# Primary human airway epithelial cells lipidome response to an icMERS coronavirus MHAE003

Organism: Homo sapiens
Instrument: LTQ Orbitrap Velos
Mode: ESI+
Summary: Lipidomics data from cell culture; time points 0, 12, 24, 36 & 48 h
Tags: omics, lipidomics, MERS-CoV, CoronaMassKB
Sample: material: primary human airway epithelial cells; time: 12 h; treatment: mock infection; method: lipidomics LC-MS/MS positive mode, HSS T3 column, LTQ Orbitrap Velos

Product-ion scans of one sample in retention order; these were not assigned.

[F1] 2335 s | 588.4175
MAIN PEAKS (over 10%) at m/z 570.7810 473.5136 530.6077 571.7134 528.4238 569.8203 529.5872 532.6541 543.6326 503.5907 531.4641 527.5589 525.6511 545.6138 526.6624 552.5677.
OTHER PEAKS (up to 10%) at m/z 542.7009 486.5412 553.6117 474.7257 475.6556 546.3589 575.9127 489.4394 487.8560 336.3644 213.0516 176.0891 317.2675 499.3834 185.2131 476.5726 512.6043 508.4622 364.3288 484.8877.

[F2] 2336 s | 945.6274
MAIN PEAKS (over 10%) at m/z 473.4783 417.4005 361.3493.
OTHER PEAKS (up to 10%) at m/z 474.3714 305.2426 927.8864.

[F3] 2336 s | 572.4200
MAIN PEAKS (over 10%) at m/z 100.1123 417.2555 361.1930.
OTHER PEAKS (up to 10%) at m/z 473.3181 514.3440.

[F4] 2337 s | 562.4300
MAIN PEAKS (over 10%) at m/z 467.2314 544.5977 475.4417 474.5718 543.6242 500.5468 545.5203 518.6044 519.5933 390.4640.
OTHER PEAKS (up to 10%) at m/z 501.5692 502.5964 526.6734 476.4476 527.5572 484.1773 499.5640 329.2003 504.6087 503.6756 553.5549 477.5193 468.1651 418.0288 506.6919 532.3803 363.2328 419.4690 516.5399 307.3130 416.0990 552.7388 525.6520 491.1585 515.6746 460.8582.

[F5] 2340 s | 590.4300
MAIN PEAKS (over 10%) at m/z 573.7000 280.2449 572.6805 530.1307.
OTHER PEAKS (up to 10%) at m/z 532.2837 505.4346 545.6666 571.9070 534.5215 473.5580 554.5589 447.7107 531.0958 449.5491 474.5497 558.6173 527.6031 555.5294 485.5581 284.3186 575.6703 518.4521 540.6475 390.4411 425.3220 458.7270 548.5803 404.4846 446.4558 543.7527 495.4352 453.7951 514.8436 568.3978 305.3209 475.4641.

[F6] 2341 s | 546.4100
MAIN PEAKS (over 10%) at m/z 473.4289 529.5168 528.5878 474.4676 527.7066.
OTHER PEAKS (up to 10%) at m/z 489.5805 486.0829 490.4723 503.5942 501.5655 488.5231 511.6158 530.2678 293.3188 510.8907 483.5694 457.6653 510.0209 420.4227 484.4762 311.3767 417.4588 468.4681 461.5078 491.2118 486.7354 403.3318 514.4936 318.3853 312.3418 306.3346 506.8811 469.5615 299.3473 349.4343 371.4532.

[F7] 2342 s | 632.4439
MAIN PEAKS (over 10%) at m/z 614.6783 160.1739 527.6427 545.5937 614.0405 615.6260 519.7252 547.6510.
OTHER PEAKS (up to 10%) at m/z 597.6620 491.6811 576.2729 574.4284 587.6865 572.6680 520.5228 596.6614 575.3170 518.7233 546.7640 461.4621 208.2162 530.5784 556.7101 570.3873 533.3824 477.6598 447.5198 503.2695 472.7868 321.3975 476.4674 559.7537 358.3487 557.7880 586.9597 569.1867.

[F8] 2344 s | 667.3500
MAIN PEAKS (over 10%) at m/z 195.0447 582.5328 649.7051.
OTHER PEAKS (up to 10%) at m/z 648.7324 611.7026 569.6309 542.7055 607.6352 543.6580 609.6541 606.8110 579.6186 603.8806 565.4612 604.8311 517.5410 631.4992 549.6219 608.9719 622.9280 601.4106 623.6941 635.7241 413.4386 474.3947 523.8973 632.7983 356.2813 658.6111 507.4899 615.0670 546.0992 593.6055 343.3953.

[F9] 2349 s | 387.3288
MAIN PEAKS (over 10%) at m/z 201.2576.
OTHER PEAKS (up to 10%) at m/z 219.2144 173.1631 368.6777 331.3926 217.2542 203.1309.

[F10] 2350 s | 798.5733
MAIN PEAKS (over 10%) at m/z 184.1289 780.8318 739.7504.
OTHER PEAKS (up to 10%) at m/z 764.8802 184.7955 657.7545 781.8333 740.7538 615.9142 738.7457 522.7440 762.9078 713.5382 409.4829 514.6115 608.6139 532.5135 755.9214 658.6713 668.9003 764.1261 533.9735 755.1824 766.9227 516.5316 700.8739 724.7133 639.8984 582.5468 504.5689 311.2298 746.8802 656.6961 675.7130 613.9741 365.3595.

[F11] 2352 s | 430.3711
MAIN PEAKS (over 10%) at m/z 342.0921 341.1229 321.0545 413.3599 343.1593 318.9329 311.3582 412.4379.
OTHER PEAKS (up to 10%) at m/z 209.1613 360.2065 395.3241 346.2397 384.4540 371.6505 359.0956 320.1124 411.6809 345.2945 349.2548 175.1498 403.1290 304.3321 211.0979 394.4326 344.3267 286.2988 374.4029 328.3878.

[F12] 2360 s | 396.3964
MAIN PEAKS (over 10%) at m/z 378.4641.
OTHER PEAKS (up to 10%) at m/z 339.6798 123.0925 151.1779 311.3419 309.2613 249.3155 369.3237 214.2648 198.0867 355.4051 312.3777 285.2469.

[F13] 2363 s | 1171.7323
MAIN PEAKS (over 10%) at m/z 1153.8500 839.5232 889.9041 1145.2540 851.8998 1042.1486 845.8048 815.3395 822.7815 1136.7496 995.8137 1073.8818 1085.3210 813.9270 949.6765 1094.7817 606.1923 1086.9813 809.0895 1006.9305 782.8073 368.7096 1064.4161 553.3715 1071.9193 1069.9893 547.7872 1113.6548 699.3774 1014.3156 1056.9470 1067.7065 1082.5631.
OTHER PEAKS (up to 10%) at m/z 885.9977.

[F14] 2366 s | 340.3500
MAIN PEAKS (over 10%) at m/z 321.6581 324.3763 136.1505 234.2301 185.2131 97.1322 280.2749 135.1462.

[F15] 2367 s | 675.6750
MAIN PEAKS (over 10%) at m/z 184.0731 185.0770.
OTHER PEAKS (up to 10%) at m/z 138.1275 139.1310 563.4255 124.9992 308.1947 510.8947 329.0891 373.3627 106.9135 256.2529 568.2704 128.9527 318.3554 431.9284 97.1012 107.0851 218.1112 147.9087 421.6903 318.9203 100.0363 418.7398 306.8303 437.9703 264.1651 96.9063 102.9000.

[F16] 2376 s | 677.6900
MAIN PEAKS (over 10%) at m/z 553.3859 184.0731 203.1425 146.9821 255.2321.
OTHER PEAKS (up to 10%) at m/z 201.0904 283.2648 185.0775 133.0857 230.1330 342.2786 264.1773 125.1282 656.7248 489.6732.

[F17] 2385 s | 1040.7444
MAIN PEAKS (over 10%) at m/z 255.2820 227.2579 1023.9043.
OTHER PEAKS (up to 10%) at m/z 387.3950 487.4919 359.3024 559.4824 515.5834 531.6273 299.3649 271.2900 541.5950 1022.3123 769.7257.

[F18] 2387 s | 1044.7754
MAIN PEAKS (over 10%) at m/z 255.2623 227.2142 1028.1030.
OTHER PEAKS (up to 10%) at m/z 359.4310 256.1490 387.4727 299.2582 271.3146 1027.0868 228.1329 343.3002 801.8182 959.7695 315.3477 431.5238 1026.3003.

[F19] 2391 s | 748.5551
MAIN PEAKS (over 10%) at m/z 227.2062 731.7500 730.9006.
OTHER PEAKS (up to 10%) at m/z 227.8730 184.0662 522.5242 607.7036 487.5243 730.1265 199.2433 504.5651 531.5605 443.4752.

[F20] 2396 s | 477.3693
MAIN PEAKS (over 10%) at m/z 421.4538 460.3849 458.6872 401.4802 447.5109 433.5074 432.6578.
OTHER PEAKS (up to 10%) at m/z 449.5125 138.9871 165.2100 305.3749 392.3710 265.3173 413.2551 337.3220 370.1052 434.4421 221.1865 379.3590 253.1852 321.3572 319.2454 414.4352 436.4393 415.4673 357.3239.

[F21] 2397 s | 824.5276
MAIN PEAKS (over 10%) at m/z 765.8013 806.8262 739.7306 639.8237 184.1885 807.9139 788.7385.
OTHER PEAKS (up to 10%) at m/z 683.6742 737.7683 751.1335 623.6913 322.3318 781.6798 665.2542 764.5631 453.4758 761.7997 625.5123 790.8822 752.9210 551.6575 641.6013 726.8607 780.8611 548.5922 468.5309 523.5742 766.8158 604.6123 742.5300 792.7771 720.5571 446.3199 612.6157 701.7933 776.8806.

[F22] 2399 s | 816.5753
MAIN PEAKS (over 10%) at m/z 798.8221 631.7731 782.8837 780.8337.
OTHER PEAKS (up to 10%) at m/z 662.6300 799.9146 184.0553 757.7524 675.7496 702.7039 781.9641 731.9852 512.5164 633.7042 729.7112 612.7682 745.1567 436.4869 487.4738 784.8099 696.6292 676.7524 760.2491 773.7524 783.7407 629.7691 455.3502.

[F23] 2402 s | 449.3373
MAIN PEAKS (over 10%) at m/z 433.2199 432.4606 389.4325 413.5020 405.4193 347.3609 123.0983 414.1900 277.2906 181.1870 365.3002 167.2166 345.2175 193.1945 407.7283 417.4791 267.3323 195.2368 333.3481 281.3228 379.8172 355.2815 392.3828 353.3258.

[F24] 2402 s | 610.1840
MAIN PEAKS (over 10%) at m/z 355.0698 285.0096 221.0841 299.0618 239.0946 149.0448 281.0513 415.0363.
OTHER PEAKS (up to 10%) at m/z 400.9847 418.9954 167.0553 344.9768 489.0563 225.0429 373.0800 266.9972 268.9783 359.0263.

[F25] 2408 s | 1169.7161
MAIN PEAKS (over 10%) at m/z 1169.7034 1152.2775 1084.8615 1068.9191 1153.2743 1035.9733 988.6522 779.6194 878.9382 366.3621 1056.2373 1019.0330 741.5269 1043.2993 1112.1415 1125.7546 746.0371 903.6289 1135.4054 701.0380 940.1528 809.4777 726.5736 824.5463 889.0795.
OTHER PEAKS (up to 10%) at m/z 703.7035 671.4421 775.6868 909.6512 683.8083 525.4628 588.5878 987.8773 1005.7483 829.7118 1110.2755.

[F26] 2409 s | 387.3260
MAIN PEAKS (over 10%) at m/z 370.4555 369.3590 173.1820 331.2561.
OTHER PEAKS (up to 10%) at m/z 371.1149 342.2717 303.2163 174.1836 149.1019 341.1128 365.1355 345.4207 326.7397 158.9902 235.1988 145.1905 344.3720 315.7619.

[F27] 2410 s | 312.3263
MAIN PEAKS (over 10%) at m/z 294.3623 295.3471.
OTHER PEAKS (up to 10%) at m/z 124.0828 135.0851 185.2390 234.2976 149.1306 127.8465 211.2259 123.0892 195.1257 170.1573 253.2861 219.2097 152.1800.

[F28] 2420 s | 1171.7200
MAIN PEAKS (over 10%) at m/z 1086.8087 1067.1943 1153.7772 1134.2744 1109.0853 1140.3269 921.5581 917.6305 967.5337 998.5280 823.8340 837.9250 845.7241 1087.6173 1154.4935 1095.1036 906.5980 941.9779 1112.2659 1051.7827 869.9008 606.5394 597.3263 793.5122 907.9336 702.5590 1009.7329 930.2990.
OTHER PEAKS (up to 10%) at m/z 598.4099 1113.0316 1027.5035 483.0152 1114.3353.

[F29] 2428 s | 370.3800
MAIN PEAKS (over 10%) at m/z 329.2147 353.3907 310.3743 195.1609 295.3535 282.7184 323.8839 311.2639 330.1788 294.6841 286.3008 335.4164 355.1616.
OTHER PEAKS (up to 10%) at m/z 203.1799 351.6732 287.2298 301.2692 269.2186 161.1221 210.2654 184.2375 258.1808 319.2497 219.1810.

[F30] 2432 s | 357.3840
MAIN PEAKS (over 10%) at m/z 245.2712 297.1914 269.1951 329.7316 301.3714 115.0320 283.1917 257.1494 341.2591 215.2554 201.2496 315.1678 165.0901 189.2440 133.0851 338.8927 268.2450 269.9665 161.1926 259.2797 224.1264 121.0334 190.2416.
OTHER PEAKS (up to 10%) at m/z 209.1549 267.1606 242.0244 243.8493 213.2157 294.1194 113.0068 227.1915.

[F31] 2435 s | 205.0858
MAIN PEAKS (over 10%) at m/z 187.2154 149.1034 188.1940 189.1704.
OTHER PEAKS (up to 10%) at m/z 164.1151 95.1216 146.1335 165.1713 117.8804 162.2030 134.0455 171.1100 82.9877.

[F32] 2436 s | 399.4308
MAIN PEAKS (over 10%) at m/z 299.2819 381.4626 255.2769 199.1309 299.9057.
OTHER PEAKS (up to 10%) at m/z 129.0895 287.3298 363.3620 352.6765 225.2602 325.0265 199.8604 327.6723 256.2378 274.1096 301.1410 322.7893 383.7007 161.1159.

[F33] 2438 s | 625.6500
MAIN PEAKS (over 10%) at m/z 607.6625 608.6002 569.6100 565.5396 493.5854 549.8215 566.5489 567.7939 568.6653 296.2275 607.0300 501.5907 439.5244 369.4464 548.8701 562.7867 616.8802.
OTHER PEAKS (up to 10%) at m/z 275.8415 359.3938 370.3313 444.3832 540.5833 425.4282 169.1197 580.6893 502.7099 387.9385 541.5925 533.0097 613.2431 477.6615 523.8221 413.3757 513.6257 505.9006 550.7352.

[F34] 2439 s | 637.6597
MAIN PEAKS (over 10%) at m/z 327.2394 581.4366 619.5968 620.5310 430.4941 577.7393 629.1531 431.4882 513.6500 629.9454 579.9099.
OTHER PEAKS (up to 10%) at m/z 605.8269 593.1871 602.5533 562.7139 429.4156 507.5850 607.1370 582.1159 554.1287 503.5356 601.6338 543.6433 421.4677 432.3401 452.6850 547.8389 538.6003 561.6948 505.4759 313.3059 549.5240 574.3540 576.3751 556.1693 575.7215.

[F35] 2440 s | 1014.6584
MAIN PEAKS (over 10%) at m/z 528.6934 852.8560 690.7788 510.6994 996.9164 998.0256.
OTHER PEAKS (up to 10%) at m/z 954.6556 929.7632 527.8586 979.9557 627.9514 894.9304 983.2334 957.2213 873.0599 900.9213 655.9478 958.7321 933.9089 891.8960 876.2372 856.7863 834.8911 813.7217 868.0758 628.5754 429.6714 503.8690 768.0409 770.8141 871.8156 716.7142 927.6635 604.5709 529.4473 714.4694.

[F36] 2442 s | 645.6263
MAIN PEAKS (over 10%) at m/z 334.4084 533.5422.
OTHER PEAKS (up to 10%) at m/z 598.7749 627.6291 542.6518 532.6451 628.6863 630.7061 582.5143 335.3049 587.7194 491.5728 583.7288.

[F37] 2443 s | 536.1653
MAIN PEAKS (over 10%) at m/z 299.0619 281.0512 149.0449 415.0366 264.2686 344.9766 167.0555 359.0287.
OTHER PEAKS (up to 10%) at m/z 223.0637 221.0842 252.2686 282.2791 341.0180 239.0948 225.0428 109.1013 518.4935 503.1052 95.0857 121.1011 123.1169 355.0713 326.9666 135.1169 97.1011 297.0834 140.1438 151.1481 283.0311 111.1170.

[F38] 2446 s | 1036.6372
MAIN PEAKS (over 10%) at m/z 874.8937 875.8563.

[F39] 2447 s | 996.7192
MAIN PEAKS (over 10%) at m/z 255.2783 227.2307 979.8945.
OTHER PEAKS (up to 10%) at m/z 978.9659 510.6941 387.4198 531.4844 487.3255 559.5337 299.3163 359.3215 725.7053.

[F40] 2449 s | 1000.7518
MAIN PEAKS (over 10%) at m/z 255.2437 227.2751 983.9744 255.9443.
OTHER PEAKS (up to 10%) at m/z 387.4689 299.2791 359.3712 983.0067 838.8748 403.4562 431.5221 757.8418 729.8311 909.8988.
